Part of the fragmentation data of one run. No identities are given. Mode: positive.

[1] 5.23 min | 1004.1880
120.056 10
160.020 4
184.090 7
212.086 21
247.089 8
299.247 4
327.120 33
344.085 13
344.147 100
345.149 15
358.203 19
362.097 12
443.090 4
463.161 4
481.163 4
509.168 26
510.171 7
608.246 15
609.263 5
644.261 5
658.327 5
856.420 6
1004.196 14

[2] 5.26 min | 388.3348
88.047 4
114.068 17
132.079 63
133.082 4
148.990 4
150.090 10
207.014 3
225.025 4
226.032 4
283.250 100
284.258 19
285.254 3
388.334 11

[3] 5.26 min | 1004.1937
70.037 7
120.057 7
167.064 11
173.004 6
182.987 6
212.084 15
317.054 8
327.120 14
328.119 6
344.081 11
344.147 100
345.151 21
358.199 20
362.095 12
443.090 12
481.169 10
509.165 20
608.242 13
609.247 9
644.269 6
1004.193 19

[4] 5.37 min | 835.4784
95.061 3
109.074 3
148.990 2
211.191 3
243.217 3
261.227 4
285.231 85
286.234 22
299.247 100
300.251 22
301.106 2
301.252 5
537.488 8
538.489 5

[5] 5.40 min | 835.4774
109.078 2
123.093 3
125.108 2
137.110 2
285.231 86
286.233 18
287.239 2
299.247 100
300.250 15
301.258 4
535.472 2
537.487 11
538.489 5

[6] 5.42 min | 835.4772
95.059 3
109.077 3
137.110 3
228.080 2
229.200 4
243.221 2
285.231 76
286.235 13
299.248 100
300.250 21
537.487 10
538.488 3
644.006 2

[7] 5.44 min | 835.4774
123.093 4
137.111 2
154.994 2
211.191 2
229.199 3
243.215 4
285.231 100
286.234 19
299.247 93
300.253 21
301.256 2
537.489 10
538.491 3

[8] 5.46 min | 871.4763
136.039 6
184.054 5
256.946 4
274.957 79
275.959 4
299.248 100
300.252 21
348.995 5
428.021 6
551.501 5
557.151 6
573.218 76
574.219 26
869.587 4
871.474 19

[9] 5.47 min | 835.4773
95.061 2
123.094 3
229.201 2
243.214 2
271.212 2
285.231 97
286.234 18
287.232 3
299.247 100
300.250 22
301.105 2
301.250 4
537.484 9
538.488 4

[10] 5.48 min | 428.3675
95.061 7
97.075 3
101.082 4
109.077 5
301.107 4
309.267 100
310.273 33
311.271 7
324.316 5
325.317 4
332.245 3
428.369 7

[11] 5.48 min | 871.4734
136.040 4
243.216 4
256.950 11
274.957 58
299.248 100
300.249 24
428.036 4
493.250 6
555.207 10
557.156 5
571.190 4
573.217 72
574.224 22
575.221 5
871.479 15

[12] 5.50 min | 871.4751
136.041 4
176.975 3
256.942 8
274.957 81
299.247 100
300.250 24
348.996 6
428.028 5
493.247 5
551.495 3
557.157 4
571.176 4
573.219 75
574.221 22
871.477 18

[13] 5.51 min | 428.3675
83.057 8
84.052 9
95.060 7
299.249 5
309.269 100
310.272 38
311.279 7
428.367 18

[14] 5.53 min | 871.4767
194.989 3
256.945 8
274.957 78
275.965 5
299.248 100
300.250 17
329.144 3
348.997 7
428.031 5
555.208 5
557.152 3
571.156 4
573.222 74
574.220 26
575.252 3
871.475 22

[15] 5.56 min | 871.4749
109.076 3
137.112 3
176.970 3
256.949 8
261.226 4
274.957 100
299.247 99
300.251 21
323.091 3
348.997 8
555.212 5
558.171 3
573.219 83
574.223 10
575.223 6
871.475 20

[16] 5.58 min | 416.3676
85.073 2
95.059 1
119.061 1
283.251 16
284.255 7
297.268 100
298.271 24
299.273 2
416.368 7

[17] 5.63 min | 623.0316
125.969 4
269.925 5
287.936 5
289.932 8
290.915 4
291.929 6
309.941 4
329.949 4
331.945 15
333.940 4
351.953 10
352.937 4
353.947 6
373.956 5
393.964 25
395.960 5
413.971 18
415.966 16
455.982 22
457.981 8
475.990 26
477.985 40
478.982 5
540.003 100
541.006 11
558.015 32
559.018 4
623.031 83

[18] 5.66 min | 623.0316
125.969 6
269.924 6
287.935 4
289.932 8
290.916 6
291.927 4
309.942 4
311.938 4
329.950 5
331.945 13
333.941 4
351.952 9
353.948 6
373.956 4
393.963 28
395.961 4
411.976 4
413.971 15
415.966 14
455.983 21
457.978 7
475.990 23
477.986 40
478.984 4
540.004 100
541.005 9
558.014 31
623.031 80

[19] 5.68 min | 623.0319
125.968 5
269.925 5
274.922 4
287.936 4
289.932 8
290.917 5
291.927 5
311.937 4
329.948 5
331.945 13
333.941 5
351.953 11
353.949 6
373.957 5
391.968 4
393.965 25
395.961 5
413.970 18
415.966 15
455.983 21
457.980 6
475.990 24
477.986 40
540.004 100
541.007 8
558.015 34
620.443 4
623.031 80

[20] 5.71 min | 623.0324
125.968 4
247.920 3
269.926 4
287.936 5
289.933 8
290.916 4
291.928 6
329.949 5
331.945 14
333.939 4
351.952 10
353.948 5
373.957 4
391.967 4
393.965 25
395.959 5
413.971 16
415.967 15
455.983 22
457.979 5
475.991 21
477.986 40
478.985 5
540.004 100
541.006 10
558.014 36
620.443 6
623.032 85

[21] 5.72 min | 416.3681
70.035 2
83.057 2
88.050 3
109.077 1
114.067 15
132.079 84
133.082 4
150.091 8
185.135 1
251.036 3
260.048 1
283.250 3
297.268 3
311.284 100
312.287 33
313.287 2
363.157 1
416.367 17

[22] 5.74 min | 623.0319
125.968 4
269.925 5
274.920 4
287.937 5
289.933 8
290.916 5
291.928 5
311.937 5
329.947 4
331.945 13
333.941 5
349.956 4
351.952 9
352.935 4
353.950 5
373.959 5
393.965 26
395.961 5
413.971 16
415.966 13
455.983 21
457.978 7
475.990 25
477.986 38
540.004 100
541.006 9
558.015 34
623.032 86

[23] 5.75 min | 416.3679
70.036 2
88.050 4
114.067 7
119.062 3
132.079 75
133.084 6
134.084 2
135.057 2
135.097 2
150.092 7
186.094 2
251.032 1
297.269 3
299.247 2
311.284 100
312.289 27
313.293 2
416.367 16

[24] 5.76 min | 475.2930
147.095 2
251.033 100
252.037 12
253.037 2
269.043 2
307.099 75
308.103 17
311.282 3
325.108 4
363.164 64
363.237 1
364.170 14
365.173 2
419.224 2
473.342 1

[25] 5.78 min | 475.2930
147.094 3
174.996 2
251.033 100
252.037 18
253.037 1
269.044 4
307.098 95
308.102 15
309.108 2
311.285 2
325.107 2
326.104 2
363.163 66
364.168 18
365.168 4
381.177 2
419.228 3
420.229 3
473.219 2
473.275 1
473.318 2

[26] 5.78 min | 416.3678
70.037 3
71.060 3
84.054 3
88.049 5
114.067 11
115.071 4
119.064 6
132.080 74
133.081 3
150.091 8
251.036 3
283.252 6
299.256 4
301.108 3
311.285 100
312.286 18
313.295 4
416.366 31

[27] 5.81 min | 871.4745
109.074 2
123.092 2
176.971 2
194.983 2
243.220 4
256.943 10
274.957 100
275.959 2
276.962 2
299.247 97
300.251 22
301.252 3
311.286 1
323.086 1
348.995 4
401.200 2
430.390 2
431.387 1
493.252 1
519.262 2
555.208 5
556.208 2
573.218 72
574.224 20
575.223 4
576.225 1
871.475 18

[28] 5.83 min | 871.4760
85.074 1
95.060 1
123.093 1
125.109 2
137.113 1
176.974 3
194.984 2
243.217 2
256.944 6
274.957 84
275.961 3
276.959 2
299.247 100
300.251 23
301.256 1
349.000 3
401.203 1
493.254 1
555.209 3
573.218 73
574.225 16
575.221 3
853.494 1
871.476 16

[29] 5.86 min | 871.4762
83.057 1
95.058 2
123.094 2
137.109 1
176.975 2
194.986 3
243.219 1
256.945 8
274.957 97
275.960 3
276.962 2
299.247 100
300.251 20
301.253 4
323.085 1
330.992 1
348.997 3
555.210 3
573.220 73
574.222 17
575.223 2
576.233 1
869.484 1
871.475 13

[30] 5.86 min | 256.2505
88.048 8
102.066 12
130.100 9
144.119 5
148.997 7
158.139 5
256.250 100

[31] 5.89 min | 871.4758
95.059 1
123.095 1
137.110 1
194.984 2
243.219 2
256.945 7
274.957 86
275.961 4
299.247 100
300.251 22
301.253 2
348.999 4
401.203 1
493.251 2
555.201 4
573.219 79
574.220 19
575.224 5
871.473 15

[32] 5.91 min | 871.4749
109.075 1
176.973 1
194.987 2
243.219 1
256.946 4
261.221 1
274.956 79
275.960 3
276.962 2
299.247 100
300.251 19
301.251 1
323.090 1
348.997 2
401.204 1
493.249 1
555.207 4
573.218 73
574.224 15
575.223 4
853.468 1
871.469 11

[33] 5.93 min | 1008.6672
199.162 15
201.107 15
227.160 30
245.174 17
324.209 29
326.236 13
328.179 20
342.194 27
342.215 34
360.207 13
437.294 21
441.266 60
455.307 45
550.385 14
554.354 21
568.394 41
569.395 12
572.362 13
667.457 23
668.466 14
683.426 17
685.452 100
686.454 39
687.464 13
895.584 17
990.656 12
991.665 13
1008.666 97

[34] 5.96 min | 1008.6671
86.068 15
199.163 10
227.160 23
229.103 15
245.172 12
324.209 26
328.178 16
342.194 17
342.217 13
360.203 13
437.297 19
441.263 47
442.270 11
455.306 35
456.311 10
550.383 16
554.357 18
568.391 33
569.400 15
649.458 10
667.457 16
668.462 10
683.424 13
685.450 100
686.453 34
895.580 17
990.657 12
1008.665 73

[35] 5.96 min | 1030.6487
299.043 1
707.422 1
786.475 1
1030.647 100

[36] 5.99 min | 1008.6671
199.164 17
201.102 12
227.161 33
229.103 18
245.171 20
324.206 26
328.178 22
342.219 21
360.205 14
437.297 31
441.264 53
442.274 12
455.304 38
459.276 13
526.357 15
550.382 25
554.350 27
568.393 43
572.368 19
667.460 23
683.424 16
685.452 100
686.451 47
782.488 15
895.590 17
896.579 12
990.646 18
1008.662 90

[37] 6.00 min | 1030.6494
1030.647 100

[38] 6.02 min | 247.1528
70.035 5
98.036 6
107.035 9
120.057 22
124.063 100
125.067 12
148.066 28
154.053 7
172.091 6

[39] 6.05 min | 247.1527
107.035 15
120.057 29
124.064 100
125.067 6
148.066 38
148.991 5
154.053 11

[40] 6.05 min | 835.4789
109.076 2
121.006 3
137.109 2
154.992 3
211.188 3
243.216 3
247.216 4
261.229 2
285.231 67
286.234 13
299.247 100
300.250 27
301.109 2
509.457 3
537.483 6
538.488 3

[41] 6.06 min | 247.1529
83.034 6
98.033 10
107.036 8
120.056 24
121.061 5
124.063 100
125.067 6
148.066 34
149.073 6
154.054 19
155.058 5
165.095 10

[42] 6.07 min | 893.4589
95.059 4
278.931 25
296.938 24
299.248 76
300.251 16
301.251 8
423.182 16
441.192 7
497.216 5
515.233 12
516.238 6
551.496 5
577.193 36
578.188 13
595.202 100
596.204 23
597.204 5
893.457 68

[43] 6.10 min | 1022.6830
86.070 12
127.016 23
173.002 38
182.987 20
199.162 11
227.160 23
281.031 13
299.042 27
317.053 12
328.178 18
338.225 29
342.196 11
356.235 23
441.266 57
443.090 22
451.312 19
455.278 12
469.323 22
554.353 15
564.400 18
582.409 32
583.414 14
681.481 13
685.453 100
686.454 35
697.434 12
909.589 12
1022.682 87

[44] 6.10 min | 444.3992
311.283 100
312.287 30
313.290 5
325.300 10
326.310 4
444.401 8

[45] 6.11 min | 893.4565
198.957 6
216.964 4
278.927 31
285.231 4
296.941 12
299.248 76
300.254 14
423.181 9
441.200 6
497.220 4
515.235 13
516.223 3
577.187 38
578.194 8
593.547 7
595.201 100
596.209 13
597.205 4
893.456 55

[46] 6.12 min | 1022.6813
86.069 18
173.001 12
199.162 15
227.161 36
229.102 16
245.172 12
299.042 16
326.235 14
328.178 26
338.224 37
342.193 17
356.235 19
360.205 14
441.265 51
451.312 32
455.283 12
469.322 37
554.355 18
564.400 15
582.411 37
667.440 17
681.476 18
685.449 100
686.452 39
687.454 12
697.438 13
909.598 15
1022.682 78

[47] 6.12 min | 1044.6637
173.002 1
194.983 1
299.043 1
299.246 1
707.429 1
725.524 1
800.487 1
931.586 1
1041.578 3
1042.588 2
1044.664 100

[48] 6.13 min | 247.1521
103.028 5
107.035 6
120.058 6
124.064 100
125.063 4
148.066 26
154.054 12
189.097 5

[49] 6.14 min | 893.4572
69.037 4
198.959 22
278.929 33
296.941 27
299.247 82
300.249 16
423.188 5
441.190 7
497.229 5
515.237 13
577.190 28
578.207 5
595.202 100
596.203 20
893.455 65

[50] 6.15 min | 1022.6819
86.069 17
199.164 14
201.107 11
227.161 32
229.103 18
245.172 14
328.176 28
338.224 29
342.194 14
356.235 19
360.205 10
395.259 10
441.267 47
442.270 13
451.314 24
459.275 10
469.324 32
554.353 16
564.400 14
582.409 34
583.415 11
667.442 13
681.479 13
685.451 100
686.453 40
697.441 12
909.598 13
1022.682 75

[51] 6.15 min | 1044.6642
707.435 1
800.480 1
1041.578 2
1042.592 1
1044.664 100

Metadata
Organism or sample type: Staphylococcus sp.
Acquired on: impact HD
Medium: TSB
Material: culture extract of skin isolate
Extract: SPE HLB, 100% MeOH elution
Setting: human skin isolate
Data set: Human Skin Microbiome Isolates
